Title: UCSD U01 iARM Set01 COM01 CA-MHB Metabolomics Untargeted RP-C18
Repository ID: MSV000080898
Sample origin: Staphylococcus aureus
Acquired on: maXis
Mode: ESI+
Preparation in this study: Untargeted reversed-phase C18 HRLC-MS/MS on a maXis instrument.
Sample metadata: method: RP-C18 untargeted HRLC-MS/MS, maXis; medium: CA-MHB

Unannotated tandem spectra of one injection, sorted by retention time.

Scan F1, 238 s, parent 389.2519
{"m_z": [389.2516,387.2362,277.1589,245.1688,188.1475,184.0770,156.0817,132.0825,129.1089,120.0839],
 "relInt": [999,436,88,71,124,78,80,85,65,71]}

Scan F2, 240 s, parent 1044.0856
{"m_z": [1032.5974,865.4744,828.4343,827.4304,584.3286,583.3253,455.2657,342.1822,246.1220,245.1167],
 "relInt": [62,69,165,313,120,272,85,64,75,999]}

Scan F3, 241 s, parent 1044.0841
{"m_z": [1033.6107,1032.6088,828.4341,827.4312,584.3312,583.3260,455.2683,373.1740,246.1207,245.1165],
 "relInt": [102,87,195,464,116,323,102,85,122,999]}

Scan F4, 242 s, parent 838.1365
{"m_z": [827.4370,653.3575,638.3533,583.3221,455.2661,453.2476,340.1620,246.1192,245.1165,226.1228],
 "relInt": [184,185,152,470,177,244,126,157,999,133]}

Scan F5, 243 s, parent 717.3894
{"m_z": [583.3235,508.2783,455.2654,409.2102,381.2157,342.1814,310.1426,245.1164,244.1293,169.1375],
 "relInt": [463,338,235,494,284,172,253,999,142,274]}

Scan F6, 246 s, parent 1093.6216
{"m_z": [927.5049,926.4997,865.4844,584.3317,583.3219,455.2643,345.1856,344.1827,247.1286,227.1040],
 "relInt": [198,362,73,116,254,96,199,999,68,166]}

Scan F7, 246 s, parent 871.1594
{"m_z": [653.3618,638.3542,584.3276,583.3255,455.2668,453.2486,344.1838,342.1850,340.1623,227.1057],
 "relInt": [284,226,157,394,267,169,999,213,183,284]}

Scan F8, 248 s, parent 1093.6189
{"m_z": [1032.6143,927.5032,926.4949,638.3505,583.3253,472.2509,345.1873,344.1840,227.1038,199.1134],
 "relInt": [83,186,330,65,324,78,179,999,160,55]}

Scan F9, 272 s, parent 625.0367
{"m_z": [623.0321,622.0292,558.0170,540.0070,477.9901],
 "relInt": [186,999,37,109,39]}

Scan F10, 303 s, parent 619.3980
{"m_z": [558.0179,541.0112,540.0064,477.9908,475.9941,455.9882,415.9728,413.9774,393.9712,331.9564],
 "relInt": [340,78,999,337,200,164,125,107,155,81]}

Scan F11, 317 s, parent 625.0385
{"m_z": [623.0325,622.0294,558.0176,540.0065,477.9904],
 "relInt": [180,999,36,100,39]}

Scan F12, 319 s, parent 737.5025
{"m_z": [737.5035],
 "relInt": [999]}

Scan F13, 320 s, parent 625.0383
{"m_z": [623.0328,622.0296,558.0165,540.0065,477.9903],
 "relInt": [181,999,36,101,43]}

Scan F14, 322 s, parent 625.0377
{"m_z": [623.0325,622.0297,558.0174,540.0065,477.9902],
 "relInt": [181,999,36,107,43]}

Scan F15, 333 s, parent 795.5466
{"m_z": [795.5433,795.3992],
 "relInt": [999,16]}

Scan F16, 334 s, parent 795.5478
{"m_z": [795.5436,795.3983],
 "relInt": [999,14]}

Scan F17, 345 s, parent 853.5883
{"m_z": [853.5881,807.9789],
 "relInt": [999,35]}

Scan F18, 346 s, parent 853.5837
{"m_z": [853.5840,117.0954],
 "relInt": [999,48]}

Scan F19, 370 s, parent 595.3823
{"m_z": [595.3833,164.9339],
 "relInt": [999,29]}

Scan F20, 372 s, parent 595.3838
{"m_z": [595.3847,595.2653],
 "relInt": [999,28]}

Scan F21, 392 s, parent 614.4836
{"m_z": [416.2609,415.2573,221.1422,178.1212,177.1175,175.0999,133.0920,89.0650],
 "relInt": [108,433,94,81,377,97,999,588]}

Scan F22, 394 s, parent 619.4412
{"m_z": [619.4389,558.0178,541.0059,540.0068,477.9907,475.9951,455.9890,415.9743,413.9779,393.9722],
 "relInt": [138,325,77,999,377,186,143,114,110,173]}

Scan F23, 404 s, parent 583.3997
{"m_z": [583.3940,558.0338,369.3562,368.3546,331.2125,186.1292,175.1380,123.1263,117.0969],
 "relInt": [999,31,31,147,33,27,29,27,34]}

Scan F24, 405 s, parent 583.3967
{"m_z": [583.3942,558.0269,389.2502,368.3575,123.1228],
 "relInt": [999,39,29,136,29]}

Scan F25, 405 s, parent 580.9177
{"m_z": [368.3593,175.1343,164.9347],
 "relInt": [999,333,214]}

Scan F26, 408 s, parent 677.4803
{"m_z": [677.4828,677.3703],
 "relInt": [999,32]}

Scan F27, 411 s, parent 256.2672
{"m_z": [256.2675,228.8961,102.0975],
 "relInt": [999,52,129]}

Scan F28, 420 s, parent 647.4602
{"m_z": [647.4596,442.3016,441.2943,385.2323,347.1797,291.1190,147.1208],
 "relInt": [999,39,188,39,177,36,35]}

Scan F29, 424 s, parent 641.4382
{"m_z": [641.4383,621.4283,389.2597,233.1807,117.0966],
 "relInt": [999,18,15,16,31]}

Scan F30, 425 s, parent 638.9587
{"m_z": [233.1788,175.1371,117.0969],
 "relInt": [456,999,761]}

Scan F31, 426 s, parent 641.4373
{"m_z": [641.4378,505.3279,313.2000,175.1390,117.0957],
 "relInt": [999,11,11,18,34]}

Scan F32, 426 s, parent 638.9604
{"m_z": [447.2903,389.2516,311.2928,233.1795,186.1309,175.1378,117.0955,115.0822],
 "relInt": [424,328,320,496,380,919,999,324]}

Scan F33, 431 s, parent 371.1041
{"m_z": [300.0666,299.0643,287.0091,286.0140,285.0141,281.0533,268.9831,267.0047,91.0633,73.0539],
 "relInt": [170,383,121,267,999,121,191,256,162,245]}

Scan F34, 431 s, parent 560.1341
{"m_z": [560.1347,358.0707,357.0727,356.0698,302.0643,301.0671,287.0125,225.0662,224.0681,223.0688],
 "relInt": [999,157,79,92,77,114,99,163,73,134]}

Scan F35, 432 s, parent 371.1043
{"m_z": [368.4260,299.0651,286.0121,285.0132,283.0359,268.9844,267.0040,167.0603,91.0618,73.0542],
 "relInt": [194,499,255,999,192,210,380,135,149,245]}

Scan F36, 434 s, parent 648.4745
{"m_z": [648.4648,442.2981,441.2945,386.2313,347.1810,291.1210,189.1686,175.1373,147.1213,117.0958],
 "relInt": [999,67,303,49,373,110,59,160,77,274]}

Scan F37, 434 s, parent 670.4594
{"m_z": [670.4594,668.1327,667.7968,667.4534,233.1790,186.1277,175.1384,117.0967],
 "relInt": [999,14,17,21,23,13,24,44]}

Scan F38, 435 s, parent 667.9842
{"m_z": [552.3360,429.2883,233.1762,175.1362,117.0968],
 "relInt": [210,183,303,750,999]}

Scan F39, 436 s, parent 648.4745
{"m_z": [648.4651,591.4017,442.3024,441.2985,403.2400,347.1801,291.1136,175.1387,147.1208,117.0969],
 "relInt": [999,87,131,253,99,264,90,138,201,242]}

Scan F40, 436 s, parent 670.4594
{"m_z": [670.4594,667.7999,667.4495,299.0605,233.1822,176.1398,175.1376,117.0966,99.0887],
 "relInt": [999,10,11,11,30,11,24,28,11]}

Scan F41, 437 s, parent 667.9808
{"m_z": [622.0421,552.3350,496.2690,389.2498,255.1594,233.1803,186.1277,175.1360,117.0962],
 "relInt": [284,394,275,260,244,550,247,745,999]}

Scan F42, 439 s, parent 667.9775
{"m_z": [622.0239,608.3971,496.2698,447.2886,175.1367,157.1065,115.0789],
 "relInt": [392,382,465,465,999,426,397]}

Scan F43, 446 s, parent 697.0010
{"m_z": [621.4214,429.2934,389.2591,313.2077,233.1820,186.1321,175.1375,118.0989,117.0964,115.0820],
 "relInt": [178,156,155,176,280,275,613,200,999,160]}

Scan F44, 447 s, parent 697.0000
{"m_z": [429.2627,389.2515,313.1959,291.2211,233.1791,215.1562,186.1269,175.1373,117.0943],
 "relInt": [210,291,226,330,947,210,612,895,999]}

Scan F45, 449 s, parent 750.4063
{"m_z": [712.3837,711.3834,710.3849,710.3241,709.3815],
 "relInt": [156,613,465,38,999]}

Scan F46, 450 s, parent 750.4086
{"m_z": [747.4886,712.3823,711.3781,710.3838,710.2884,709.3809],
 "relInt": [37,173,427,448,44,999]}

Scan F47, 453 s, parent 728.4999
{"m_z": [728.5001,686.4445,685.4336,371.2456,331.2121,313.2051,233.1785,215.1503,175.1362,117.0951],
 "relInt": [999,26,42,17,18,19,20,18,31,67]}

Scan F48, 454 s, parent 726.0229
{"m_z": [686.4340,685.4377,313.2025,234.1858,233.1801,186.1255,175.1393,157.1102,117.0958],
 "relInt": [186,247,191,136,358,218,609,181,999]}

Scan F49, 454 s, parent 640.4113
{"m_z": [640.4111,617.9199,617.4100,87.0496],
 "relInt": [999,35,91,92]}

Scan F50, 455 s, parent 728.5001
{"m_z": [728.5004,686.4358,685.4288,389.2531,291.2188,233.1778,186.1296,175.1359,157.1077,117.0955],
 "relInt": [999,13,23,14,17,14,15,41,14,78]}

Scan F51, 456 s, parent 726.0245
{"m_z": [685.4426,561.3767,429.2906,291.2202,244.1700,233.1788,215.1504,186.1282,175.1371,117.0963],
 "relInt": [228,111,117,294,126,448,136,354,646,999]}

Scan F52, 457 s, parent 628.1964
{"m_z": [371.1036,359.0315,357.0715,356.0739,355.0721,300.0665,299.0644,285.0135,225.0468,223.0673],
 "relInt": [243,235,176,300,999,114,432,308,198,536]}

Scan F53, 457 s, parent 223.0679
{"m_z": [211.0130,210.0172,209.0154,208.0365,207.0356,196.9811,195.0020,191.0047,169.0400],
 "relInt": [160,182,999,97,557,78,83,447,102]}

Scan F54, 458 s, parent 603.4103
{"m_z": [603.4108,215.1695,157.1268,99.0857],
 "relInt": [999,25,37,35]}

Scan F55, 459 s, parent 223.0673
{"m_z": [211.0093,210.0165,209.0162,208.0379,207.0370,192.0020,191.0043,180.9865],
 "relInt": [115,222,999,142,385,152,399,71]}

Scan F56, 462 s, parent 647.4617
{"m_z": [647.4604,591.3996,442.2968,441.2947,403.2413,385.2301,348.1820,347.1803,291.1182,147.1218],
 "relInt": [999,23,39,128,20,24,26,117,30,48]}

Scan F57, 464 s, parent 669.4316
{"m_z": [669.4327,667.4583,646.9317,646.4307,117.0957,99.0856,87.0500],
 "relInt": [999,30,33,73,30,29,116]}

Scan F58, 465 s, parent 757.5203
{"m_z": [757.5226,713.3836,603.4088,291.2252,255.1585,233.1795,215.1457,186.1292,175.1380,117.0954],
 "relInt": [999,23,10,13,14,18,16,22,39,54]}

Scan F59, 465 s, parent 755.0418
{"m_z": [751.5007,713.3827,712.3826,711.3795,710.3868,291.2181,233.1810,186.1319,175.1368,117.0963],
 "relInt": [73,106,467,999,453,105,252,115,215,427]}

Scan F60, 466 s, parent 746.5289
{"m_z": [744.8463,710.3845,709.3835,389.2501,291.2209,233.1780,186.1285,177.0980,175.1369,117.0964],
 "relInt": [84,166,999,72,88,185,127,74,362,508]}
